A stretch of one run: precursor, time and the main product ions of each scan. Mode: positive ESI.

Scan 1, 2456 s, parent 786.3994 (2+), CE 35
m/z (Th)	Height
1069.5249	1.00
390.2308	0.24
503.2516	0.23
1385.5560	0.20
809.4550	0.17
1182.7057	0.15
1329.6438	0.14
1257.5791	0.14
763.2845	0.12
1070.5042	0.05
883.4785	0.05
1023.3973	0.04
243.0737	0.04
1186.5702	0.04

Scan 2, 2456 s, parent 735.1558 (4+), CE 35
m/z (Th)	Height
1950.8109	1.00
1994.8341	0.49
887.3782	0.38
702.4243	0.31
1943.4006	0.29
1980.0520	0.27
1897.9547	0.26
1999.8411	0.23
1968.0956	0.16
1977.1149	0.15
1957.0170	0.14
665.7374	0.14
1986.2322	0.14
863.6924	0.11

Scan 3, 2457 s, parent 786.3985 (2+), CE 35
m/z (Th)	Height
1069.5275	1.00
390.2393	0.26
1385.6222	0.24
503.2586	0.20
1182.7632	0.18
1329.6161	0.17
809.5026	0.14
1257.5947	0.13
763.4205	0.11
883.4784	0.07
1023.5246	0.07
1070.5828	0.07
1186.4166	0.05
1386.7394	0.04

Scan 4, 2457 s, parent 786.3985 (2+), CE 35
m/z (Th)	Height
1069.5219	1.00
1070.5601	0.43
390.2829	0.32
503.2455	0.27
1385.6481	0.21
809.4359	0.19
1182.6013	0.16
1257.6510	0.15
1329.6768	0.15
1330.7585	0.10
1386.5801	0.10
763.3544	0.09
1023.5151	0.09
1183.7238	0.07

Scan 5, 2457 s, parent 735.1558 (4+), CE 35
m/z (Th)	Height
887.4528	1.00
702.5261	0.73
665.7897	0.43
1995.5491	0.30
863.7509	0.24
936.4503	0.18
1941.4371	0.13
821.0640	0.12
1999.0930	0.09
750.9728	0.08
648.0667	0.08
1999.9816	0.06
1993.5382	0.05
1968.6824	0.04

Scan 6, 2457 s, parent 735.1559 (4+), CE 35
m/z (Th)	Height
887.5020	1.00
702.6362	0.78
665.9149	0.41
863.9601	0.26
936.5413	0.21
1934.0486	0.21
1966.5070	0.19
821.1974	0.14
1958.2708	0.12
648.1638	0.09
751.0716	0.07
1983.0490	0.06
1989.1516	0.05
1996.7668	0.04

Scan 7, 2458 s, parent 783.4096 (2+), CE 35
m/z (Th)	Height
652.4811	1.00
1322.6866	0.77
1059.5720	0.43
1060.6426	0.21
1323.7205	0.17
244.1450	0.10
1303.7390	0.10
710.4160	0.06
530.3817	0.06
643.7979	0.06
507.1946	0.05
766.1430	0.04
733.9145	0.04
1304.8221	0.04

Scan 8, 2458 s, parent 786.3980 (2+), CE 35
m/z (Th)	Height
1069.5212	1.00
390.2219	0.24
1385.5612	0.21
503.2179	0.21
1182.6366	0.20
1329.6566	0.18
1257.6730	0.13
809.4946	0.13
763.3617	0.10
1023.5657	0.08
883.4941	0.05
1186.5355	0.04
549.2861	0.04
1070.5826	0.04

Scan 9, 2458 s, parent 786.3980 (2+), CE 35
m/z (Th)	Height
1069.5537	1.00
1070.6212	0.43
390.1909	0.27
503.2504	0.24
1385.6023	0.23
809.4603	0.16
1386.7059	0.16
1329.6467	0.15
1182.6780	0.15
1257.5714	0.14
763.3273	0.14
1330.8248	0.10
1183.7703	0.06
1258.7164	0.06

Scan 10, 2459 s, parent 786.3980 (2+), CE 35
m/z (Th)	Height
1069.5671	1.00
1070.5654	0.58
390.2042	0.33
503.2333	0.29
1385.6470	0.23
1182.5847	0.20
809.5242	0.17
1386.6324	0.17
1071.5249	0.14
1329.6547	0.13
763.4483	0.13
1257.5609	0.12
1330.7339	0.11
1183.6543	0.11

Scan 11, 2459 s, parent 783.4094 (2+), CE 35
m/z (Th)	Height
652.5063	1.00
1322.7103	0.66
1059.6086	0.38
1323.7517	0.18
1060.6511	0.17
244.2449	0.07
1303.7015	0.07
530.3939	0.06
1304.6267	0.05
710.4793	0.04
643.8187	0.04
507.2244	0.04
905.4436	0.03
1061.6746	0.03

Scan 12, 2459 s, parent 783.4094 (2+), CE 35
m/z (Th)	Height
652.6048	1.00
1322.7507	0.50
1059.6168	0.31
1323.6957	0.28
1060.6465	0.23
244.1517	0.09
530.6356	0.08
653.6747	0.06
1304.6803	0.05
643.8620	0.05
1303.6379	0.05
507.3239	0.05
1061.6487	0.05
710.5263	0.04

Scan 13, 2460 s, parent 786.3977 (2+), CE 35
m/z (Th)	Height
1069.5070	1.00
1070.6256	0.62
390.2729	0.34
503.2534	0.33
1385.6141	0.23
809.4499	0.21
1182.6472	0.19
1386.6256	0.18
1329.7384	0.16
1257.5803	0.16
763.3969	0.15
1183.6499	0.12
1071.6750	0.12
1330.6353	0.11

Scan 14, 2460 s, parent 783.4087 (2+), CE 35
m/z (Th)	Height
652.3758	1.00
1322.6932	0.81
1059.6007	0.51
1323.7638	0.26
1060.6433	0.22
653.0436	0.20
244.0998	0.14
710.4503	0.11
530.4602	0.11
1303.6293	0.09
507.2114	0.06
733.8826	0.05
644.0259	0.05
1304.6923	0.05

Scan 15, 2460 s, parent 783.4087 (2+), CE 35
m/z (Th)	Height
652.6301	1.00
1322.6832	0.55
1059.6315	0.31
1323.7836	0.31
1060.5898	0.26
244.2261	0.08
530.5532	0.07
1061.6597	0.06
643.7558	0.05
1303.6908	0.05
1304.6793	0.04
653.6612	0.04
710.4473	0.04
733.9586	0.03

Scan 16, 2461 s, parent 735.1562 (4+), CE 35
m/z (Th)	Height
887.5164	1.00
702.6397	0.84
665.8713	0.47
936.5673	0.22
863.8337	0.21
1901.6007	0.11
1964.7316	0.10
821.0653	0.10
648.0773	0.09
751.1939	0.09
1975.4293	0.08
1952.6844	0.08
1988.8583	0.07
1959.4039	0.05

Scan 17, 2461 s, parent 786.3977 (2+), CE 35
m/z (Th)	Height
1070.5726	1.00
1069.6621	0.62
1071.5708	0.45
503.2565	0.34
390.2037	0.34
1386.6462	0.31
1330.7321	0.25
1183.5955	0.20
1258.6288	0.18
504.2750	0.18
810.4443	0.17
809.4554	0.14
391.2340	0.14
764.4419	0.13

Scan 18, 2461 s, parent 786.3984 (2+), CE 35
m/z (Th)	Height
1069.5518	1.00
1070.5564	0.58
390.2326	0.35
503.2768	0.31
1385.6044	0.23
809.4730	0.19
1386.5817	0.16
1182.6345	0.16
763.3807	0.15
1183.6616	0.14
1071.6919	0.14
1257.5184	0.13
1329.7178	0.13
1330.7321	0.11

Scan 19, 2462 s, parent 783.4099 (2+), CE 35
m/z (Th)	Height
652.5975	1.00
1322.6772	0.46
1059.5945	0.31
1323.7517	0.30
1060.6277	0.20
530.5139	0.07
244.1765	0.06
643.7875	0.05
1061.6511	0.05
1304.7482	0.05
1303.7378	0.04
710.7646	0.04
653.5106	0.04
734.2017	0.03

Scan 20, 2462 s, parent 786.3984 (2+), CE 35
m/z (Th)	Height
1070.5665	1.00
1069.5266	0.43
1071.5865	0.34
390.2003	0.27
503.1942	0.23
1386.6537	0.21
1330.7177	0.18
1183.6735	0.18
504.2665	0.14
1258.5283	0.14
1387.6766	0.14
391.2403	0.13
810.4509	0.10
764.3763	0.10

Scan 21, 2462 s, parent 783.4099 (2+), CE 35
m/z (Th)	Height
652.6365	1.00
1322.7241	0.51
1323.7289	0.38
1059.5361	0.27
1060.6577	0.24
653.5447	0.13
244.1492	0.10
1061.6932	0.09
1324.7644	0.09
530.6343	0.07
1304.7771	0.05
711.0977	0.05
734.2515	0.05
1303.6781	0.04

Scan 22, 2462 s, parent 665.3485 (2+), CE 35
m/z (Th)	Height
535.4006	1.00
1069.5188	0.36
809.4572	0.20
1143.5603	0.14
261.0682	0.07
1070.5919	0.05
1015.6164	0.05
781.4838	0.03
883.4814	0.03
521.3085	0.03
810.5566	0.03
1144.5497	0.02

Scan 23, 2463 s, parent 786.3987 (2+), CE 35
m/z (Th)	Height
1070.5526	1.00
1069.5713	0.40
1071.5754	0.32
390.2422	0.31
503.2463	0.26
1183.6703	0.22
1386.7574	0.20
1330.7229	0.19
810.4460	0.15
1258.6792	0.15
504.2086	0.15
1387.6508	0.12
391.2996	0.10
764.2808	0.10

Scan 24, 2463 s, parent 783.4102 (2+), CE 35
m/z (Th)	Height
653.0822	1.00
652.4179	0.96
1322.7522	0.83
1323.7522	0.68
1059.5897	0.48
1060.6187	0.40
1324.8109	0.23
1061.6299	0.19
244.2023	0.15
530.6461	0.12
644.1384	0.10
710.6096	0.09
1303.8187	0.08
1304.7295	0.07

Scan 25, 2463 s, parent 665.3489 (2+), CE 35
m/z (Th)	Height
535.3954	1.00
1069.5325	0.40
809.4438	0.22
1143.5367	0.14
261.0485	0.08
1070.4904	0.06
1015.4463	0.05
521.1795	0.04
883.4773	0.04
233.2037	0.02
972.5481	0.02
1144.6128	0.02
810.4343	0.02
781.4038	0.02

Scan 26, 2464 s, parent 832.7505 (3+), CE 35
m/z (Th)	Height
1078.8369	1.00
1005.2903	0.09
1127.4308	0.07
341.2041	0.06
1079.7245	0.04
742.4633	0.03
939.8076	0.02
1973.9747	0.02
1992.2579	0.02
1999.4620	0.02

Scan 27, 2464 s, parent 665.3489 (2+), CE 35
m/z (Th)	Height
535.5340	1.00
1069.5419	0.29
809.4574	0.18
1070.6078	0.16
1143.5375	0.08
810.4603	0.06
261.1401	0.06
1144.5801	0.05
1015.4707	0.04
536.4380	0.03
883.5920	0.03
233.1503	0.03
315.1970	0.02
521.1497	0.02

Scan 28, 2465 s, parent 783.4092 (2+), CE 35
m/z (Th)	Height
652.6828	1.00
1322.7473	0.47
1323.7106	0.32
1059.6012	0.26
1060.6504	0.22
653.4850	0.15
1324.7883	0.12
1061.6195	0.09
244.2063	0.08
530.5698	0.06
1304.6881	0.05
710.6660	0.05
1305.7501	0.04
643.6363	0.04

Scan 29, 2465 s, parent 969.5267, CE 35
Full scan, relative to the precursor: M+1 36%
m/z (Th)	Height
643.3379	1.00
822.5639	0.45
723.4277	0.38
805.4897	0.34
742.4232	0.17
706.5284	0.16
496.3350	0.10
397.2595	0.09
951.5098	0.06
610.4469	0.06
688.3821	0.03
592.9037	0.03
705.7631	0.03
794.3980	0.03

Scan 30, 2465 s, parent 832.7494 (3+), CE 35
m/z (Th)	Height
1078.9094	1.00
1127.3621	0.10
1005.3039	0.09
341.2453	0.08
742.6881	0.05
1997.4088	0.05
939.7028	0.03
1927.3474	0.02
1966.7474	0.02
1128.2863	0.02

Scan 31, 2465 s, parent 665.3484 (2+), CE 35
m/z (Th)	Height
535.4195	1.00
1069.5160	0.42
809.4566	0.20
1143.5288	0.14
261.0650	0.08
1070.5916	0.07
1015.3819	0.06
521.2637	0.03
883.5044	0.03
233.1535	0.03
781.4258	0.03
1144.5463	0.02
549.4051	0.02

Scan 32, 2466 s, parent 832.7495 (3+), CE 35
m/z (Th)	Height
1078.8838	1.00
1079.6848	0.24
341.3004	0.09
1005.3898	0.08
1127.3325	0.07
1996.7839	0.05
742.7610	0.04
1962.7556	0.03
1128.2346	0.03
1970.5906	0.03
752.0552	0.02
1953.0900	0.02
1006.2007	0.02
1963.5597	0.02

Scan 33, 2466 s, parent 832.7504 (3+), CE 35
m/z (Th)	Height
1078.9209	1.00
1005.3753	0.08
1127.4128	0.08
341.3205	0.08
1936.1960	0.04
742.6747	0.04
1995.6051	0.03
1917.1205	0.02
939.8894	0.02

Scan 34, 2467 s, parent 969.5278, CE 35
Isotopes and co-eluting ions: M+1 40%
m/z (Th)	Height
643.4528	1.00
822.4443	0.41
723.5050	0.38
805.5460	0.35
742.4266	0.18
706.3606	0.14
496.3714	0.12
397.2537	0.07
688.3539	0.07
610.4230	0.06
593.3179	0.06
804.9368	0.05
951.4048	0.04
692.2559	0.03

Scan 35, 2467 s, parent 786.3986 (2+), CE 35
m/z (Th)	Height
1071.6023	1.00
1070.7241	0.78
1072.6134	0.73
390.2340	0.32
1388.6873	0.28
1069.7229	0.23
504.2768	0.23
391.2990	0.23
1184.6536	0.22
503.2343	0.21
1331.7614	0.20
1332.6304	0.19
1387.6517	0.19
810.4571	0.16

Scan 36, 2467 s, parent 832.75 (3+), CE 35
m/z (Th)	Height
1078.8867	1.00
1079.6719	0.24
341.2440	0.10
1005.3127	0.09
1127.1259	0.05
1127.9144	0.04
742.7048	0.04

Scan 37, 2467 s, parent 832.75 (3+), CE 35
m/z (Th)	Height
1078.7031	1.00
1976.3082	0.23
1994.8251	0.20
1997.2839	0.14
1936.1000	0.11
1127.2125	0.08
1005.1380	0.07
341.3136	0.07
1974.8518	0.06
1993.4524	0.05
1958.9706	0.05
1952.7467	0.04
1960.0081	0.04
1955.4711	0.04

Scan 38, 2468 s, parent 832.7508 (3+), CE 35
m/z (Th)	Height
1079.3276	1.00
1078.5974	0.52
1005.3802	0.12
341.1874	0.09
1127.4390	0.09
1982.3396	0.08
1978.5632	0.06
1941.2992	0.06
1128.3293	0.05
1974.1005	0.04
939.9329	0.04
1006.1047	0.04
742.6942	0.04
1980.6150	0.03

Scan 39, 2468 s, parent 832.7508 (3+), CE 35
m/z (Th)	Height
1078.7656	1.00
1127.3259	0.11
1951.5402	0.09
1005.2839	0.09
1966.3997	0.08
341.3236	0.06
1977.0343	0.06
1870.9803	0.04
742.4397	0.03
1967.8953	0.03
1960.6217	0.03
1946.7039	0.03
1983.3645	0.03
1918.3282	0.02

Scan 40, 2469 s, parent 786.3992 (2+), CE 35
m/z (Th)	Height
1071.5637	1.00
1072.5863	0.92
1070.6105	0.66
1388.6311	0.38
390.1707	0.31
1332.6730	0.28
504.2590	0.25
503.2250	0.23
391.2264	0.23
1184.7112	0.23
1185.7322	0.22
1069.5273	0.17
1073.7083	0.14
765.4667	0.13

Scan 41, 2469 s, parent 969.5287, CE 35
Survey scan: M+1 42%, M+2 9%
m/z (Th)	Height
643.3538	1.00
822.4559	0.44
723.4743	0.40
805.3569	0.38
742.5673	0.20
706.3454	0.19
610.4836	0.10
496.4559	0.08
951.5146	0.07
593.2436	0.06
397.1811	0.05
794.6354	0.04
625.3500	0.03
910.3654	0.03

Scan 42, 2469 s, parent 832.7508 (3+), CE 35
m/z (Th)	Height
1078.8638	1.00
1079.7585	0.51
1005.4128	0.10
341.2272	0.09
1127.4723	0.06
1976.8239	0.05
742.6901	0.05
1128.3676	0.05
1006.2123	0.03
939.7496	0.02
1987.4905	0.02
488.3640	0.02

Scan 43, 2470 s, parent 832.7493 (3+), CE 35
m/z (Th)	Height
1078.7056	1.00
1127.3291	0.08
341.3030	0.07
1005.0733	0.06
1989.2346	0.04
1964.0450	0.03
1997.4091	0.03
1988.2815	0.03
742.5418	0.02

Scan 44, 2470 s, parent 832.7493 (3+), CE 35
m/z (Th)	Height
1078.9524	1.00
1079.8372	0.46
341.2406	0.11
1005.3919	0.08
1127.3286	0.08
1006.2231	0.05
1128.2928	0.05
742.6705	0.04
939.8748	0.03
1998.2698	0.03
1994.7101	0.03

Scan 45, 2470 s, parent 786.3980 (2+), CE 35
m/z (Th)	Height
1071.5918	1.00
1070.5875	0.73
1072.5881	0.69
390.2206	0.34
1387.5177	0.32
503.1837	0.24
1069.5500	0.24
391.2460	0.23
504.2597	0.23
1388.5863	0.22
1184.6700	0.20
811.4579	0.20
1331.7145	0.19
1185.6766	0.17

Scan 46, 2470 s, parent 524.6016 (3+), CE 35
m/z (Th)	Height
405.2891	1.00
763.3537	0.66
549.4343	0.29
512.2498	0.28
503.2277	0.20
809.4214	0.20
600.3447	0.17
430.6985	0.16
712.3939	0.15
665.3561	0.15
593.7858	0.10
746.4418	0.10
535.4694	0.10
764.3975	0.08

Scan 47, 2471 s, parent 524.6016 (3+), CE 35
m/z (Th)	Height
405.4249	1.00
763.3125	0.48
512.4579	0.30
549.3600	0.22
809.4426	0.21
503.1924	0.18
600.3587	0.18
764.3481	0.15
665.4952	0.14
712.4048	0.12
430.6660	0.09
498.4566	0.08
593.8323	0.07
629.4001	0.06

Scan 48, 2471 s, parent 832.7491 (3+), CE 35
m/z (Th)	Height
1078.9014	1.00
1079.7852	0.39
341.1908	0.09
1127.4092	0.09
1005.2532	0.09
1128.3396	0.04
1006.2698	0.04
742.6268	0.04
1972.2523	0.03
1953.0935	0.02
939.8249	0.02
342.3127	0.02
1997.9994	0.02

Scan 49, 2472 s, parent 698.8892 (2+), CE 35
m/z (Th)	Height
1064.6782	1.00
626.0746	0.75
823.5724	0.72
936.6400	0.71
1250.7450	0.33
333.2108	0.30
574.3050	0.29
1065.7256	0.23
1070.5874	0.21
582.4240	0.14
687.4238	0.14
461.2035	0.14
617.2838	0.13
937.6137	0.13

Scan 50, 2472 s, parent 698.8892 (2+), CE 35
m/z (Th)	Height
1064.6981	1.00
626.1580	0.90
936.5844	0.63
823.5695	0.58
1065.7644	0.43
333.2079	0.32
574.2700	0.28
1250.7281	0.27
937.6384	0.27
824.5681	0.19
1251.7225	0.18
1070.6110	0.17
461.3329	0.17
443.2604	0.15

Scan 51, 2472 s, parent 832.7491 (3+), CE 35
m/z (Th)	Height
1079.0951	1.00
1079.8823	0.96
1127.8634	0.13
341.2306	0.12
1005.4730	0.08
1006.1924	0.07
742.7471	0.06
1128.8706	0.04
342.2328	0.03
1998.2214	0.02
939.9092	0.02
1982.3699	0.02
1070.1287	0.02
752.4162	0.02

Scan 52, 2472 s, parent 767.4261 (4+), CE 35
m/z (Th)	Height
734.7595	1.00
941.6416	0.71
706.3692	0.29
892.7227	0.26
717.2807	0.24
1990.0164	0.22
979.3054	0.19
1983.7262	0.17
1989.4110	0.16
723.3559	0.16
1973.3064	0.16
1984.7435	0.12
1988.1849	0.10
1957.9026	0.10

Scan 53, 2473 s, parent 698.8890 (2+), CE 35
m/z (Th)	Height
1064.7109	1.00
936.6110	0.69
823.5714	0.60
626.0598	0.57
333.1810	0.29
574.3206	0.27
1250.7140	0.26
1065.7502	0.23
1070.7046	0.22
824.6766	0.17
617.1107	0.16
937.6933	0.13
582.3610	0.12
461.3262	0.10

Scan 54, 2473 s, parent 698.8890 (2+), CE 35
m/z (Th)	Height
1064.6603	1.00
626.1377	0.88
823.5690	0.63
936.6042	0.61
1065.7421	0.48
333.1782	0.36
1250.6891	0.31
937.7248	0.29
574.2841	0.27
824.6546	0.22
1070.5532	0.22
617.2836	0.18
461.2278	0.18
582.4196	0.15

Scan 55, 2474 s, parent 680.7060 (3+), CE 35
m/z (Th)	Height
882.8143	1.00
874.1985	0.70
819.3184	0.61
818.5356	0.60
588.9191	0.31
790.0074	0.27
790.7675	0.24
883.6858	0.21
582.7685	0.18
635.6954	0.16
1970.3381	0.16
583.4441	0.16
1973.8724	0.12
643.3464	0.09

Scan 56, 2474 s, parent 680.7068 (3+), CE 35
m/z (Th)	Height
818.7360	1.00
882.7939	0.80
874.2061	0.61
790.2089	0.41
582.9458	0.32
635.4637	0.17
588.8722	0.14
1943.3131	0.13
643.3055	0.08
277.1050	0.08
1972.0924	0.06
819.6209	0.05
578.9484	0.05
1972.8523	0.05

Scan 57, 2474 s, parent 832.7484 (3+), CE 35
m/z (Th)	Height
1079.0662	1.00
1079.8160	0.72
1127.8175	0.12
341.2589	0.11
1005.4672	0.10
1080.6157	0.07
1006.1039	0.05
742.8030	0.05
1984.1854	0.04
940.2183	0.04
1128.8840	0.03
342.3384	0.03
1987.6080	0.03
1006.7773	0.02

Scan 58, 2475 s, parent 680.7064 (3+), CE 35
m/z (Th)	Height
818.8773	1.00
883.2619	0.66
874.3026	0.61
790.3542	0.42
882.5737	0.41
1988.0383	0.34
583.0021	0.33
588.9451	0.25
1990.7723	0.25
1950.7860	0.15
635.7443	0.15
875.2166	0.12
1986.6213	0.11
819.6826	0.11

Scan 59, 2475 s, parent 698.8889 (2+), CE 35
m/z (Th)	Height
1064.6687	1.00
626.1274	0.77
936.6114	0.65
823.6016	0.64
574.3389	0.28
1250.7346	0.27
333.1619	0.24
1065.8396	0.21
1070.5824	0.18
617.2259	0.13
937.6995	0.12
824.6634	0.11
582.4399	0.11
687.3244	0.11

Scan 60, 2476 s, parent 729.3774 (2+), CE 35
m/z (Th)	Height
720.5341	1.00
1069.5537	0.61
809.4383	0.27
389.2441	0.16
1182.6594	0.13
535.3833	0.11
1271.5299	0.11
1253.6783	0.10
883.5960	0.09
1126.3477	0.09
591.9927	0.09
549.3920	0.08
632.2253	0.07
1143.5254	0.07

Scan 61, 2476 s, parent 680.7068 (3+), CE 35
m/z (Th)	Height
818.7387	1.00
882.7780	0.68
874.2508	0.49
790.2390	0.39
583.0032	0.21
588.9296	0.19
1971.9504	0.15
1922.9445	0.14
635.4713	0.10
643.1446	0.07
964.4573	0.06
1984.1652	0.05
1976.4070	0.05
277.1384	0.05

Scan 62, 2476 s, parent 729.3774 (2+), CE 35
m/z (Th)	Height
720.7009	1.00
1069.4900	0.38
809.4450	0.21
1070.6150	0.18
535.5233	0.15
389.2562	0.13
632.2844	0.11
592.1605	0.08
1182.6515	0.08
1271.6000	0.07
810.5232	0.07
1126.3997	0.06
1272.6774	0.06
549.3231	0.05

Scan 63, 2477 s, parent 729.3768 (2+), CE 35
m/z (Th)	Height
720.5726	1.00
1069.5032	0.61
809.4554	0.28
389.2880	0.17
535.3951	0.12
1253.7142	0.12
1182.6355	0.11
1126.4795	0.11
1271.5814	0.10
1070.6014	0.08
632.2294	0.07
883.4700	0.07
1254.7128	0.06
623.3972	0.06

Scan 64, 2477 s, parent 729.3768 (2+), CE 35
m/z (Th)	Height
720.6954	1.00
1069.4890	0.35
809.4606	0.20
1070.6221	0.15
535.5779	0.14
389.2576	0.13
1254.6134	0.09
1271.5886	0.08
1182.6023	0.08
592.1378	0.08
810.4642	0.06
1072.3837	0.06
632.3264	0.06
1143.4819	0.06

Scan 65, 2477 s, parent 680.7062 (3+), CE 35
m/z (Th)	Height
818.7986	1.00
874.3140	0.55
883.2310	0.49
882.5673	0.42
790.1982	0.39
583.0663	0.31
588.9303	0.27
635.5917	0.17
819.7116	0.16
1986.1615	0.12
1991.2911	0.11
1964.1125	0.09
964.3396	0.08
1995.0956	0.06

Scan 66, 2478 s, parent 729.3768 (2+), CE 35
m/z (Th)	Height
721.1472	1.00
720.4775	0.87
1069.5369	0.42
1070.5847	0.25
809.4736	0.23
389.2909	0.21
1182.6154	0.13
810.4952	0.12
535.3697	0.11
1071.5010	0.10
592.0234	0.10
1271.5708	0.09
632.2134	0.09
1126.3456	0.09

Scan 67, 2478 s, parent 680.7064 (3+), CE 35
m/z (Th)	Height
818.7217	1.00
882.7849	0.86
874.2099	0.60
790.2601	0.47
582.8989	0.30
635.5753	0.24
588.8419	0.19
1946.3485	0.10
1839.0784	0.08
579.0916	0.07
1963.9319	0.07
964.4063	0.07
1990.7494	0.07
1993.3805	0.06

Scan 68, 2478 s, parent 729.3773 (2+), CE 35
m/z (Th)	Height
720.5140	1.00
1069.5496	0.69
809.4528	0.34
389.3591	0.17
1182.6462	0.17
535.4046	0.15
1253.7135	0.13
1271.6012	0.12
1126.4547	0.09
721.1837	0.08
632.3035	0.08
591.9766	0.07
1143.5952	0.07
883.3672	0.07

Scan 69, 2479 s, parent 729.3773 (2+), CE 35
m/z (Th)	Height
720.6494	1.00
1069.5186	0.32
809.4587	0.20
535.5627	0.17
1070.5818	0.16
389.2823	0.12
1271.5663	0.09
1182.5919	0.06
883.5090	0.06
1254.6212	0.06
632.2457	0.06
592.1196	0.05
810.5058	0.05
549.4131	0.05

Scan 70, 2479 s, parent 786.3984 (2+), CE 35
m/z (Th)	Height
1069.5328	1.00
390.2095	0.25
1385.5939	0.22
503.2444	0.20
1182.6713	0.17
1329.6085	0.15
809.4030	0.14
763.4184	0.13
1257.5154	0.13
954.5734	0.11
752.8163	0.09
716.0655	0.07
883.4489	0.07
1070.6299	0.06

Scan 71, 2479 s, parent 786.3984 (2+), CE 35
m/z (Th)	Height
1069.5559	1.00
1070.6538	0.49
390.1841	0.34
503.2313	0.27
1182.6627	0.24
1385.5695	0.21
809.5742	0.19
1329.6149	0.18
763.3763	0.16
1257.5975	0.14
1386.5629	0.14
1330.7003	0.13
1183.6816	0.12
1023.4382	0.09

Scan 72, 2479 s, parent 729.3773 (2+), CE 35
m/z (Th)	Height
720.7241	1.00
1069.5500	0.35
1070.5188	0.16
809.5114	0.16
721.5732	0.14
389.3123	0.12
535.5234	0.11
810.5884	0.08
632.2679	0.07
1271.6168	0.06
549.3660	0.06
1071.5569	0.06
1182.5248	0.05
1126.5364	0.05

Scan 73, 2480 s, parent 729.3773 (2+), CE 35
m/z (Th)	Height
720.7117	1.00
1069.5383	0.33
1070.5917	0.21
721.5188	0.19
809.4267	0.18
535.5443	0.11
389.2764	0.10
632.1059	0.09
1182.5491	0.08
1071.5988	0.08
810.5165	0.07
592.1746	0.06
1126.4103	0.06
549.3441	0.06

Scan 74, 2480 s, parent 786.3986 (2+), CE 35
m/z (Th)	Height
1069.5620	1.00
954.4460	0.67
716.2796	0.35
752.8178	0.32
390.2924	0.23
1385.5835	0.21
503.3038	0.21
1182.6979	0.19
1329.6733	0.18
763.4177	0.13
809.5355	0.12
1257.6443	0.11
698.1735	0.09
1003.4946	0.07

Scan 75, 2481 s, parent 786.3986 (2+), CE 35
m/z (Th)	Height
1069.5410	1.00
1070.5466	0.46
503.2214	0.33
390.2449	0.24
955.1038	0.23
1385.6080	0.19
809.4508	0.18
753.3471	0.18
1257.5885	0.17
1182.6124	0.17
763.4066	0.14
716.5139	0.13
1386.6035	0.13
1329.7721	0.13

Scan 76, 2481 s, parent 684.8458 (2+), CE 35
m/z (Th)	Height
710.4670	1.00
659.3033	0.78
866.4575	0.69
619.4070	0.39
503.2333	0.35
1000.5903	0.22
772.4417	0.17
597.3967	0.16
1129.6655	0.12
1108.5959	0.09
528.3289	0.07
369.2743	0.07
642.3335	0.06
1237.6161	0.06

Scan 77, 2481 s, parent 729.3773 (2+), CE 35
m/z (Th)	Height
721.0231	1.00
721.6616	0.42
1070.5332	0.39
1069.5565	0.16
810.4125	0.15
809.4349	0.12
1071.5421	0.12
389.2306	0.11
536.0573	0.10
1183.6257	0.10
1272.5504	0.08
1127.4279	0.07
1144.4839	0.06
633.1918	0.06

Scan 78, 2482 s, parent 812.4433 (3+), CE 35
m/z (Th)	Height
1069.5469	1.00
1125.1201	0.45
1125.8846	0.45
1070.5840	0.39
684.0673	0.38
1061.6453	0.23
675.4175	0.21
1182.6189	0.19
623.4111	0.17
535.3904	0.15
618.9233	0.12
944.2823	0.11
1990.5759	0.11
1061.0339	0.10

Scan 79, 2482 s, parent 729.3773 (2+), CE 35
m/z (Th)	Height
721.1393	1.00
1070.5483	0.26
810.4925	0.11
1069.4976	0.09
535.7661	0.09
1071.6205	0.09
809.3813	0.09
389.2870	0.08
1272.6854	0.07
722.0781	0.07
1183.6481	0.06
592.4946	0.05
1127.3798	0.04
1144.3489	0.04

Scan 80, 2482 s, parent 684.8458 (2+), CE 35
m/z (Th)	Height
710.4233	1.00
659.4656	0.69
866.5430	0.67
619.3566	0.43
503.2700	0.34
1000.5791	0.24
597.3757	0.21
772.5482	0.19
1129.6300	0.11
528.2910	0.09
658.8289	0.08
667.2491	0.07
1237.6821	0.07
980.5196	0.06

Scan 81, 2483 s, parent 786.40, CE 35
m/z (Th)	Height
752.9811	1.00
716.1685	0.80
698.3738	0.21
503.2603	0.11
390.2932	0.10
745.8767	0.10
763.3535	0.06
688.5050	0.06
658.9525	0.05
754.6037	0.04
718.6054	0.03
741.4737	0.03

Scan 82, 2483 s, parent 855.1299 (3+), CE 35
m/z (Th)	Height
1981.0983	1.00
1189.4487	0.58
1997.9342	0.55
1069.5609	0.50
1125.3672	0.32
1995.7483	0.23
747.8702	0.19
739.4693	0.17
1070.5259	0.16
809.4354	0.14
1975.5575	0.12
1089.8308	0.12
1964.2659	0.10
748.5154	0.10

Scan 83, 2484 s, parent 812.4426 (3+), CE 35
m/z (Th)	Height
1069.5253	1.00
1125.3861	0.82
1070.5336	0.37
675.5565	0.36
1983.3573	0.34
1969.4647	0.32
619.1296	0.29
683.9719	0.24
1061.3762	0.23
1942.2507	0.19
627.5206	0.18
1971.6156	0.18
1182.6748	0.17
623.4492	0.17

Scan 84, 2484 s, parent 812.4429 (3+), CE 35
m/z (Th)	Height
1069.5017	1.00
1125.4098	0.80
1995.6052	0.47
684.0240	0.39
1061.2289	0.33
1992.1290	0.30
675.3443	0.27
1070.6539	0.23
1182.6122	0.17
1981.9871	0.17
1116.3593	0.16
623.3802	0.15
1991.3020	0.15
1983.5580	0.14

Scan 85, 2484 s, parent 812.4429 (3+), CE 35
m/z (Th)	Height
1069.5682	1.00
1125.4146	0.89
684.1642	0.50
1070.6069	0.45
1989.9880	0.40
675.3201	0.30
1126.2368	0.29
1979.0704	0.29
1061.8062	0.25
535.5088	0.22
1996.8954	0.19
627.4872	0.19
1991.1661	0.18
619.1708	0.18

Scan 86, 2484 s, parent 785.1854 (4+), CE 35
m/z (Th)	Height
954.1280	1.00
752.6545	0.70
715.8693	0.46
930.4426	0.26
1003.2084	0.22
1988.6005	0.19
1976.0526	0.15
817.6878	0.14
887.7690	0.10
1935.6438	0.09
698.0450	0.07
1950.9445	0.06
1999.1388	0.06
1952.5941	0.04

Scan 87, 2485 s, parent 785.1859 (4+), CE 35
m/z (Th)	Height
954.0046	1.00
752.5380	0.76
1970.1376	0.71
715.8023	0.46
930.4708	0.35
1920.9149	0.29
1003.2169	0.29
1995.7650	0.28
697.9971	0.20
887.7087	0.17
1926.1986	0.16
1988.1239	0.13
1959.9861	0.12
1980.7162	0.11

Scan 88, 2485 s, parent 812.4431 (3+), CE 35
m/z (Th)	Height
1069.5505	1.00
1125.3850	0.73
684.1276	0.40
1070.6013	0.34
1061.3765	0.29
675.3759	0.22
623.3787	0.20
618.9276	0.19
1971.6154	0.15
1182.6443	0.15
1953.6014	0.14
627.5505	0.12
1987.3546	0.11
1025.9503	0.10

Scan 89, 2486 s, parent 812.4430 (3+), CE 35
m/z (Th)	Height
1069.5107	1.00
1125.8706	0.62
1070.5654	0.49
684.1293	0.38
1125.0630	0.37
675.5757	0.33
1061.3394	0.29
1999.0944	0.25
535.5796	0.24
1025.7957	0.20
623.2601	0.19
1989.4065	0.16
1182.6006	0.16
1972.3424	0.15

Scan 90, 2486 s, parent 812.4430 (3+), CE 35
m/z (Th)	Height
1069.5081	1.00
1125.3057	0.69
684.0715	0.29
1070.6436	0.23
618.7700	0.18
1061.3274	0.18
1973.6686	0.17
1182.6709	0.16
535.4958	0.15
675.7452	0.15
627.4925	0.14
623.4236	0.14
1116.4249	0.11
1366.8171	0.10

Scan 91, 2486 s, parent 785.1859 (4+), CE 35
m/z (Th)	Height
954.0471	1.00
752.5436	0.48
715.7832	0.39
930.4048	0.23
1952.8243	0.19
1003.0764	0.18
1968.3704	0.13
817.6329	0.12
697.9792	0.12
1995.6775	0.09
1930.8201	0.08
1970.4211	0.08
887.7895	0.08
1921.8134	0.07

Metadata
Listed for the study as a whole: food metagenome, blank sample
Instrument: LTQ-FT (Thermo Fisher Scientific)
This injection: organism: food metagenome; food: Yogurt
Study: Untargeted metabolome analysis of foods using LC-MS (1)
